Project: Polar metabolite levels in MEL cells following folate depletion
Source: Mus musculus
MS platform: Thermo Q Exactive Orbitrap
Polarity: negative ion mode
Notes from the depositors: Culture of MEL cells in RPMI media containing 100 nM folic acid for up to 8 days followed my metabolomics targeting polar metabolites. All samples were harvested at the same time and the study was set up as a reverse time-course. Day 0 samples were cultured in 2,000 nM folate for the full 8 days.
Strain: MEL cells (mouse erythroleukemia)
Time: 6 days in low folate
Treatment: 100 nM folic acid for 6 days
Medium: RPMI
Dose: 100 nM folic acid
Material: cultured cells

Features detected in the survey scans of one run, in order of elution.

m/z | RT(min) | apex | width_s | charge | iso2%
378.983 | 10.78 | 5.8e4 | 16 | - | -
114.937 | 10.78 | 5.5e4 | 39 | - | -
127.052 | 10.78 | 4.9e4 | 14 | - | -
97.001 | 10.78 | 4.4e4 | 18 | - | -
126.056 | 10.78 | 3.3e4 | 12 | - | -
216.929 | 10.82 | 4.7e5 | 16 | - | -
292.924 | 10.82 | 4.5e5 | 9 | - | -
118.952 | 10.82 | 3.8e5 | 16 | - | -
314.906 | 10.82 | 3.6e5 | 14 | - | -
273.002 | 10.82 | 3.4e5 | 16 | - | -
412.884 | 10.82 | 3.0e5 | 14 | - | -
254.914 | 10.82 | 2.7e5 | 18 | - | -
423.024 | 10.82 | 1.8e5 | 18 | - | -
98.974 | 10.82 | 1.5e5 | 16 | - | -
314.994 | 10.82 | 1.4e5 | 12 | - | -
334.881 | 10.82 | 1.3e5 | 18 | - | -
404.055 | 10.82 | 1.1e5 | 14 | - | -
180.952 | 10.82 | 1.1e5 | 14 | - | -
261.039 | 10.82 | 1.1e5 | 9 | - | -
512.824 | 10.82 | 9.5e4 | 7 | - | -
198.918 | 10.82 | 9.1e4 | 9 | - | -
401.018 | 10.82 | 8.2e4 | 9 | - | -
532.843 | 10.82 | 7.3e4 | 9 | - | -
232.903 | 10.82 | 6.9e4 | 14 | - | -
166.023 | 10.82 | 6.6e4 | 37 | - | -
382.552 | 10.82 | 6.2e4 | 12 | - | -
232.894 | 10.82 | 5.9e4 | 14 | - | -
158.945 | 10.82 | 5.9e4 | 18 | - | -
205.000 | 10.82 | 5.6e4 | 16 | - | -
91.022 | 10.82 | 5.4e4 | 16 | - | -
510.861 | 10.82 | 4.7e4 | 7 | - | -
118.051 | 10.82 | 4.1e4 | 18 | - | -
303.096 | 10.82 | 3.9e4 | 9 | - | -
221.061 | 10.85 | 4.9e5 | 14 | - | -
254.698 | 10.85 | 1.6e5 | 9 | - | -
319.038 | 10.85 | 9.8e4 | 12 | - | -
403.557 | 10.85 | 9.1e4 | 16 | - | -
270.987 | 10.85 | 8.8e4 | 21 | - | -
170.997 | 10.85 | 7.0e4 | 16 | - | -
236.903 | 10.85 | 6.9e4 | 9 | - | -
101.061 | 10.85 | 6.0e4 | 298 | - | -
136.965 | 10.85 | 5.7e4 | 9 | - | -
296.983 | 10.85 | 5.6e4 | 14 | - | -
308.970 | 10.85 | 4.5e4 | 9 | - | -
96.944 | 10.85 | 4.0e4 | 12 | - | -
332.032 | 10.89 | 3.4e5 | 14 | - | -
133.065 | 10.89 | 2.7e5 | 14 | - | -
133.055 | 10.89 | 2.4e5 | 12 | - | -
133.008 | 10.89 | 2.4e5 | 12 | - | -
230.992 | 10.89 | 2.3e5 | 14 | - | -
350.042 | 10.89 | 2.1e5 | 14 | - | -
132.973 | 10.89 | 1.9e5 | 14 | - | -
386.017 | 10.89 | 1.6e5 | 14 | - | -
133.005 | 10.89 | 1.3e5 | 12 | - | -
252.974 | 10.89 | 1.2e5 | 9 | - | -
133.023 | 10.89 | 1.2e5 | 12 | - | -
629.139 | 10.89 | 9.1e4 | 16 | - | -
80.965 | 10.89 | 8.3e4 | 53 | - | -
336.888 | 10.89 | 7.9e4 | 12 | - | -
193.036 | 10.89 | 5.3e4 | 21 | - | -
412.871 | 10.89 | 3.8e4 | 12 | - | -
151.052 | 10.89 | 3.4e4 | 12 | - | -
308.993 | 10.93 | 3.9e5 | 9 | - | -
348.027 | 10.93 | 3.2e5 | 12 | - | -
154.997 | 10.93 | 1.6e5 | 12 | - | -
238.977 | 10.93 | 1.4e5 | 12 | - | -
72.993 | 10.93 | 1.3e5 | 16 | - | -
386.971 | 10.93 | 1.2e5 | 9 | - | -
232.925 | 10.93 | 1.1e5 | 39 | - | -
159.011 | 10.93 | 1.1e5 | 12 | - | -
206.031 | 10.93 | 6.7e4 | 19 | - | -
266.968 | 10.93 | 4.4e4 | 14 | - | -
519.053 | 10.93 | 3.7e4 | 16 | - | -
133.019 | 10.97 | 4.4e5 | 16 | - | -
161.046 | 10.97 | 2.9e5 | 18 | - | -
316.955 | 10.97 | 2.7e5 | 12 | - | -
314.966 | 10.97 | 1.8e5 | 12 | - | -
277.034 | 10.97 | 1.7e5 | 14 | - | -
445.055 | 10.97 | 1.7e5 | 14 | - | -
387.011 | 10.97 | 1.4e5 | 12 | - | -
199.002 | 10.97 | 1.4e5 | 18 | - | -
201.039 | 10.97 | 1.2e5 | 14 | - | -
299.016 | 10.97 | 1.1e5 | 12 | - | -
320.068 | 10.97 | 1.0e5 | 9 | - | -
325.042 | 10.97 | 9.7e4 | 16 | - | -
430.117 | 10.97 | 8.3e4 | 12 | - | -
169.099 | 10.97 | 6.8e4 | 12 | - | -
125.025 | 10.97 | 6.4e4 | 21 | - | -
177.005 | 10.97 | 5.5e4 | 25 | - | -
144.067 | 10.97 | 5.4e4 | 41 | - | -
154.948 | 10.97 | 4.5e4 | 12 | - | -
87.009 | 11.01 | 4.5e5 | 39 | - | -
321.064 | 11.01 | 3.4e5 | 12 | - | -
228.028 | 11.01 | 3.2e5 | 14 | - | -
325.185 | 11.01 | 2.1e5 | 345 | - | -
235.992 | 11.01 | 1.3e5 | 16 | - | -
395.066 | 11.01 | 9.0e4 | 9 | - | -
187.098 | 11.01 | 3.0e4 | 9 | - | -
152.928 | 11.05 | 2.5e5 | 35 | - | -
96.978 | 11.05 | 2.4e5 | 16 | - | -
383.028 | 11.05 | 2.4e5 | 16 | - | -
708.027 | 11.05 | 1.8e5 | 11 | - | -
641.916 | 11.05 | 1.5e5 | 16 | - | -
723.917 | 11.05 | 1.4e5 | 14 | - | -
235.014 | 11.05 | 9.9e4 | 14 | - | -
647.921 | 11.05 | 9.1e4 | 16 | - | -
125.900 | 11.05 | 8.9e4 | 14 | - | -
274.141 | 11.05 | 8.5e4 | 14 | - | -
353.508 | 11.05 | 7.3e4 | 9 | - | -
143.072 | 11.05 | 4.1e4 | 9 | - | -
105.020 | 11.08 | 4.8e5 | 55 | - | -
549.940 | 11.08 | 4.7e5 | 18 | 1 | 18
565.964 | 11.08 | 4.4e5 | 11 | 1 | -
264.976 | 11.08 | 3.5e5 | 14 | - | -
781.463 | 11.08 | 3.3e5 | 11 | 2 | -
203.068 | 11.08 | 3.0e5 | 14 | - | -
392.905 | 11.08 | 2.9e5 | 16 | 1 | -
587.982 | 11.08 | 2.9e5 | 16 | 1 | -
770.478 | 11.08 | 2.9e5 | 11 | 2 | -
158.926 | 11.08 | 2.6e5 | 14 | - | -
312.464 | 11.08 | 2.5e5 | 14 | 2 | -
576.950 | 11.08 | 2.3e5 | 14 | 1 | -
603.967 | 11.08 | 2.1e5 | 16 | - | -
583.918 | 11.08 | 2.0e5 | 11 | - | -
307.032 | 11.08 | 1.9e5 | 23 | - | -
311.170 | 11.08 | 1.7e5 | 281 | - | -
74.994 | 11.08 | 1.6e5 | 18 | - | -
566.464 | 11.08 | 1.3e5 | 7 | 2 | -
573.951 | 11.08 | 1.2e5 | 11 | - | -
814.022 | 11.08 | 9.4e4 | 11 | - | -
171.067 | 11.08 | 8.9e4 | 81 | - | -
583.968 | 11.08 | 8.2e4 | 9 | - | -
538.950 | 11.08 | 8.1e4 | 11 | 2 | -
513.975 | 11.08 | 8.0e4 | 16 | - | -
171.140 | 11.08 | 7.8e4 | 116 | - | -
505.688 | 11.08 | 6.3e4 | 10 | - | -
158.922 | 11.08 | 6.0e4 | 9 | - | -
792.948 | 11.08 | 5.8e4 | 9 | - | -
282.463 | 11.08 | 5.3e4 | 14 | - | -
506.301 | 11.08 | 5.2e4 | 14 | - | -
506.377 | 11.08 | 5.0e4 | 7 | - | -
131.992 | 11.08 | 3.3e4 | 9 | - | -
561.949 | 11.12 | 3.3e5 | 14 | 1 | -
278.952 | 11.12 | 3.0e5 | 14 | - | -
558.914 | 11.12 | 2.9e5 | 14 | - | -
535.038 | 11.12 | 2.6e5 | 16 | - | -
792.052 | 11.12 | 2.5e5 | 11 | - | -
293.487 | 11.12 | 1.9e5 | 11 | - | -
525.465 | 11.12 | 1.8e5 | 9 | - | -
421.105 | 11.12 | 1.7e5 | 14 | - | -
536.448 | 11.12 | 1.6e5 | 9 | 2 | -
476.991 | 11.12 | 1.6e5 | 9 | 2 | -
532.450 | 11.12 | 1.4e5 | 9 | - | -
260.861 | 11.12 | 1.2e5 | 16 | - | -
660.006 | 11.12 | 1.2e5 | 9 | - | -
789.452 | 11.12 | 1.2e5 | 11 | - | -
126.500 | 11.12 | 1.1e5 | 14 | - | -
276.981 | 11.12 | 1.0e5 | 14 | - | -
584.941 | 11.12 | 9.8e4 | 11 | - | -
129.056 | 11.12 | 9.4e4 | 304 | - | -
563.937 | 11.12 | 9.4e4 | 14 | - | -
281.464 | 11.12 | 9.0e4 | 16 | - | -
567.940 | 11.12 | 8.6e4 | 11 | - | -
565.918 | 11.12 | 8.1e4 | 18 | - | -
506.291 | 11.12 | 7.0e4 | 14 | - | -
623.949 | 11.12 | 6.7e4 | 14 | - | -
417.021 | 11.12 | 6.4e4 | 16 | - | -
466.003 | 11.12 | 6.0e4 | 16 | - | -
226.997 | 11.12 | 6.0e4 | 11 | - | -
505.678 | 11.12 | 5.3e4 | 7 | - | -
286.479 | 11.12 | 4.8e4 | 9 | - | -
73.030 | 11.12 | 4.4e4 | 16 | - | -
515.234 | 11.12 | 2.5e4 | 14 | - | -
217.036 | 11.16 | 3.6e5 | 14 | - | -
311.470 | 11.16 | 1.7e5 | 16 | 2 | -
116.072 | 11.16 | 1.4e5 | 546 | - | -
554.494 | 11.16 | 1.4e5 | 11 | - | -
531.961 | 11.16 | 8.6e4 | 16 | - | -
233.031 | 11.16 | 8.0e4 | 12 | - | -
323.030 | 11.16 | 7.5e4 | 12 | - | -
284.979 | 11.16 | 7.0e4 | 14 | - | -
253.218 | 11.16 | 6.7e4 | 188 | - | -
168.082 | 11.16 | 5.9e4 | 79 | - | -
134.961 | 11.16 | 4.3e4 | 11 | - | -
439.098 | 11.20 | 1.1e5 | 11 | - | -
265.149 | 11.20 | 9.8e4 | 70 | - | -
284.066 | 11.20 | 7.2e4 | 14 | - | -
602.998 | 11.20 | 7.0e4 | 12 | - | -
800.007 | 11.20 | 6.7e4 | 9 | - | -
112.012 | 11.20 | 6.5e4 | 42 | - | -
269.249 | 11.20 | 5.7e4 | 54 | - | -
533.207 | 11.20 | 5.6e4 | 16 | - | -
609.966 | 11.20 | 5.4e4 | 16 | - | -
113.036 | 11.20 | 5.2e4 | 11 | - | -
506.062 | 11.20 | 3.3e4 | 9 | - | -
415.038 | 11.24 | 3.7e5 | 14 | - | -
211.002 | 11.24 | 2.7e5 | 14 | - | -
587.033 | 11.24 | 2.0e5 | 16 | - | -
390.956 | 11.24 | 1.5e5 | 16 | - | -
152.987 | 11.24 | 9.8e4 | 33 | - | -
310.009 | 11.24 | 9.0e4 | 16 | - | -
419.025 | 11.24 | 8.5e4 | 9 | - | -
456.994 | 11.24 | 8.5e4 | 9 | - | -
328.938 | 11.24 | 8.3e4 | 14 | - | -
272.001 | 11.24 | 7.5e4 | 14 | - | -
297.154 | 11.24 | 6.3e4 | 49 | - | -
247.047 | 11.24 | 6.1e4 | 23 | - | -
399.043 | 11.24 | 5.9e4 | 12 | - | -
98.974 | 11.24 | 4.7e4 | 23 | - | -
473.171 | 11.24 | 4.6e4 | 12 | - | -
288.997 | 11.24 | 3.5e4 | 23 | - | -
131.072 | 11.24 | 3.4e4 | 12 | - | -
519.192 | 11.26 | 5.9e4 | 14 | - | -
425.040 | 11.28 | 2.3e5 | 19 | - | -
135.035 | 11.28 | 2.0e5 | 16 | - | -
349.023 | 11.28 | 1.6e5 | 14 | - | -
172.002 | 11.28 | 1.2e5 | 25 | - | -
304.983 | 11.28 | 9.2e4 | 14 | - | -
620.024 | 11.28 | 8.7e4 | 12 | - | -
135.082 | 11.28 | 8.1e4 | 21 | - | -
389.018 | 11.28 | 7.1e4 | 14 | - | -
127.898 | 11.28 | 6.9e4 | 51 | - | -
387.971 | 11.28 | 6.8e4 | 30 | - | -
346.949 | 11.28 | 6.8e4 | 12 | - | -
135.039 | 11.28 | 6.1e4 | 12 | - | -
135.045 | 11.28 | 5.8e4 | 49 | - | -
635.017 | 11.28 | 4.3e4 | 9 | - | -
200.021 | 11.28 | 4.2e4 | 9 | - | -
248.974 | 11.28 | 2.9e4 | 9 | - | -
309.507 | 11.31 | 5.0e5 | 16 | - | -
407.029 | 11.31 | 4.4e5 | 16 | 1 | -
96.978 | 11.31 | 2.3e5 | 14 | - | -
388.967 | 11.31 | 2.1e5 | 26 | - | -
362.052 | 11.31 | 1.2e5 | 16 | - | -
239.004 | 11.31 | 1.2e5 | 23 | - | -
406.033 | 11.31 | 1.1e5 | 16 | - | -
125.900 | 11.31 | 1.0e5 | 12 | - | -
424.043 | 11.31 | 6.5e4 | 12 | - | -
424.055 | 11.31 | 6.2e4 | 14 | - | -
127.999 | 11.31 | 6.0e4 | 44 | - | -
422.040 | 11.31 | 5.7e4 | 12 | - | -
326.975 | 11.31 | 4.3e4 | 12 | - | -
130.015 | 11.31 | 3.8e4 | 16 | - | -
390.038 | 11.35 | 3.3e5 | 21 | - | -
75.009 | 11.35 | 2.1e5 | 49 | - | -
135.025 | 11.35 | 1.9e5 | 16 | - | -
228.997 | 11.35 | 1.7e5 | 30 | - | -
175.035 | 11.35 | 1.7e5 | 7 | - | -
319.045 | 11.35 | 1.6e5 | 25 | - | -
309.993 | 11.35 | 1.2e5 | 16 | - | -
105.936 | 11.35 | 1.1e5 | 221 | - | -
381.032 | 11.35 | 8.7e4 | 23 | - | -
318.061 | 11.35 | 8.4e4 | 14 | - | -
157.012 | 11.35 | 7.0e4 | 12 | - | -
144.067 | 11.35 | 6.5e4 | 61 | - | -
96.985 | 11.35 | 6.4e4 | 61 | - | -
145.051 | 11.35 | 6.3e4 | 93 | - | -
332.064 | 11.35 | 5.9e4 | 12 | - | -
351.039 | 11.35 | 5.6e4 | 12 | - | -
190.013 | 11.35 | 4.5e4 | 16 | - | -
135.020 | 11.35 | 4.4e4 | 19 | - | -
72.970 | 11.35 | 4.1e4 | 33 | - | -
138.988 | 11.35 | 3.8e4 | 12 | - | -
73.030 | 11.35 | 3.8e4 | 56 | - | -
93.035 | 11.35 | 3.7e4 | 12 | - | -
764.057 | 11.35 | 3.4e4 | 9 | - | -
166.976 | 11.35 | 3.2e4 | 14 | - | -
366.069 | 11.35 | 2.6e4 | 9 | - | -
467.046 | 11.39 | 2.7e5 | 14 | 1 | -
303.084 | 11.39 | 1.6e5 | 14 | - | -
380.017 | 11.39 | 9.6e4 | 14 | - | -
281.005 | 11.39 | 5.9e4 | 12 | - | -
428.086 | 11.39 | 5.3e4 | 12 | - | -
176.021 | 11.39 | 5.1e4 | 9 | - | -
384.052 | 11.39 | 4.8e4 | 26 | - | -
114.020 | 11.39 | 4.8e4 | 354 | - | -
401.059 | 11.39 | 4.7e4 | 23 | - | -
220.984 | 11.39 | 4.6e4 | 12 | - | -
187.098 | 11.39 | 4.3e4 | 16 | - | -
194.997 | 11.39 | 2.9e4 | 12 | - | -
519.053 | 11.41 | 1.2e5 | 9 | - | -
117.020 | 11.43 | 4.3e5 | 16 | - | -
429.089 | 11.43 | 3.9e5 | 14 | 1 | 9
347.004 | 11.43 | 2.2e5 | 12 | - | -
357.001 | 11.43 | 2.1e5 | 14 | - | -
199.002 | 11.43 | 1.9e5 | 14 | - | -
121.041 | 11.43 | 1.5e5 | 204 | - | -
328.993 | 11.43 | 1.4e5 | 12 | - | -
435.056 | 11.43 | 1.3e5 | 14 | - | -
400.995 | 11.43 | 9.3e4 | 16 | - | -
359.004 | 11.43 | 8.9e4 | 19 | - | -
337.001 | 11.43 | 5.6e4 | 12 | - | -
395.025 | 11.43 | 4.8e4 | 14 | - | -
451.051 | 11.43 | 4.7e4 | 9 | - | -
263.042 | 11.43 | 4.6e4 | 16 | - | -
287.100 | 11.43 | 4.6e4 | 14 | - | -
113.036 | 11.43 | 4.4e4 | 47 | - | -
154.088 | 11.43 | 4.0e4 | 37 | - | -
147.067 | 11.43 | 4.0e4 | 16 | - | -
466.945 | 11.43 | 3.9e4 | 26 | - | -
138.981 | 11.43 | 3.7e4 | 12 | - | -
175.036 | 11.47 | 3.8e5 | 9 | - | -
361.019 | 11.47 | 3.4e5 | 14 | - | -
331.009 | 11.47 | 2.9e5 | 14 | - | -
132.031 | 11.47 | 2.6e5 | 16 | - | -
535.086 | 11.47 | 2.2e5 | 16 | 2 | -
232.953 | 11.47 | 1.8e5 | 12 | - | -
377.014 | 11.47 | 1.7e5 | 19 | - | -
186.047 | 11.47 | 1.2e5 | 14 | - | -
445.017 | 11.47 | 1.2e5 | 12 | - | -
262.964 | 11.47 | 1.2e5 | 21 | - | -
160.963 | 11.47 | 1.1e5 | 14 | - | -
378.983 | 11.47 | 6.9e4 | 12 | - | -
370.980 | 11.47 | 6.9e4 | 12 | - | -
366.938 | 11.47 | 6.0e4 | 12 | - | -
365.014 | 11.47 | 6.0e4 | 12 | - | -
127.040 | 11.47 | 4.4e4 | 93 | - | -
273.003 | 11.47 | 4.1e4 | 16 | - | -
137.025 | 11.47 | 4.0e4 | 61 | - | -
131.072 | 11.47 | 3.9e4 | 47 | - | -
140.036 | 11.47 | 3.6e4 | 28 | - | -
216.929 | 11.47 | 3.2e4 | 16 | - | -
126.020 | 11.47 | 3.1e4 | 28 | - | -
254.992 | 11.47 | 3.1e4 | 9 | - | -
199.098 | 11.47 | 2.6e4 | 14 | - | -
332.022 | 11.51 | 3.2e5 | 14 | 1 | -
349.055 | 11.51 | 1.9e5 | 21 | - | -
288.960 | 11.51 | 1.2e5 | 12 | - | -
206.968 | 11.51 | 1.1e5 | 16 | - | -
275.089 | 11.51 | 1.1e5 | 12 | - | -
125.901 | 11.51 | 1.1e5 | 26 | - | -
226.943 | 11.51 | 1.1e5 | 14 | - | -
171.103 | 11.51 | 5.1e4 | 67 | - | -
143.072 | 11.51 | 5.1e4 | 65 | - | -
447.064 | 11.51 | 4.8e4 | 12 | - | -
468.068 | 11.51 | 3.9e4 | 14 | - | -
371.540 | 11.51 | 3.9e4 | 14 | - | -
254.044 | 11.51 | 3.9e4 | 12 | - | -
395.084 | 11.51 | 3.4e4 | 9 | - | -
177.041 | 11.51 | 3.4e4 | 16 | - | -
157.051 | 11.51 | 3.2e4 | 28 | - | -
82.030 | 11.51 | 3.0e4 | 28 | - | -
316.982 | 11.51 | 2.7e4 | 23 | - | -
235.047 | 11.51 | 2.6e4 | 21 | - | -
206.039 | 11.51 | 2.6e4 | 14 | - | -
158.010 | 11.51 | 2.4e4 | 9 | - | -
402.013 | 11.55 | 4.0e5 | 16 | 1 | -
135.036 | 11.55 | 1.1e5 | 14 | - | -
175.016 | 11.55 | 6.0e4 | 23 | - | -
189.005 | 11.55 | 5.7e4 | 47 | - | -
241.012 | 11.55 | 5.7e4 | 12 | - | -
386.067 | 11.55 | 5.5e4 | 28 | - | -
87.045 | 11.55 | 3.8e4 | 37 | - | -
350.050 | 11.55 | 3.4e4 | 9 | - | -
260.126 | 11.55 | 3.3e4 | 12 | - | -
189.041 | 11.55 | 2.8e4 | 23 | - | -
135.945 | 11.59 | 7.2e4 | 68 | - | -
206.031 | 11.59 | 4.2e4 | 33 | - | -
487.202 | 11.59 | 3.8e4 | 28 | - | -
288.132 | 11.59 | 3.8e4 | 12 | - | -
257.968 | 11.59 | 3.5e4 | 37 | - | -
130.999 | 11.59 | 3.4e4 | 33 | - | -
252.925 | 11.59 | 2.6e4 | 9 | - | -
233.031 | 11.59 | 2.5e4 | 21 | - | -
289.069 | 11.62 | 5.0e5 | 12 | 1 | -
261.073 | 11.62 | 3.1e5 | 14 | 1 | -
243.063 | 11.62 | 1.3e5 | 12 | - | -
349.043 | 11.62 | 1.3e5 | 33 | - | -
232.925 | 11.62 | 9.8e4 | 56 | - | -
271.058 | 11.62 | 9.6e4 | 12 | - | -
175.017 | 11.62 | 8.9e4 | 9 | - | -
136.965 | 11.62 | 7.1e4 | 16 | - | -
132.868 | 11.62 | 7.1e4 | 30 | - | -
173.958 | 11.62 | 6.2e4 | 63 | - | -
130.015 | 11.62 | 4.0e4 | 35 | - | -
250.948 | 11.62 | 3.9e4 | 35 | - | -
326.189 | 11.62 | 3.8e4 | 47 | - | -
305.053 | 11.62 | 3.7e4 | 12 | - | -
188.020 | 11.62 | 3.7e4 | 26 | - | -
194.906 | 11.62 | 3.5e4 | 23 | - | -
201.136 | 11.62 | 3.4e4 | 14 | - | -
174.963 | 11.62 | 3.1e4 | 12 | - | -
154.999 | 11.62 | 2.9e4 | 19 | - | -
151.052 | 11.62 | 2.7e4 | 14 | - | -
87.009 | 11.66 | 3.4e5 | 33 | - | -
118.999 | 11.66 | 2.7e5 | 16 | - | -
359.044 | 11.66 | 1.1e5 | 35 | - | -
226.997 | 11.66 | 9.7e4 | 35 | - | -
258.922 | 11.66 | 6.6e4 | 47 | - | -
369.058 | 11.66 | 5.7e4 | 26 | - | -
501.218 | 11.66 | 5.6e4 | 22 | - | -
188.940 | 11.66 | 4.7e4 | 28 | - | -
393.050 | 11.66 | 4.3e4 | 42 | - | -
134.865 | 11.66 | 4.2e4 | 9 | - | -
441.181 | 11.66 | 4.1e4 | 23 | - | -
239.141 | 11.66 | 3.9e4 | 35 | - | -
295.032 | 11.66 | 3.7e4 | 14 | - | -
114.937 | 11.66 | 3.6e4 | 54 | - | -
328.060 | 11.66 | 3.4e4 | 30 | - | -
336.900 | 11.66 | 3.1e4 | 26 | - | -
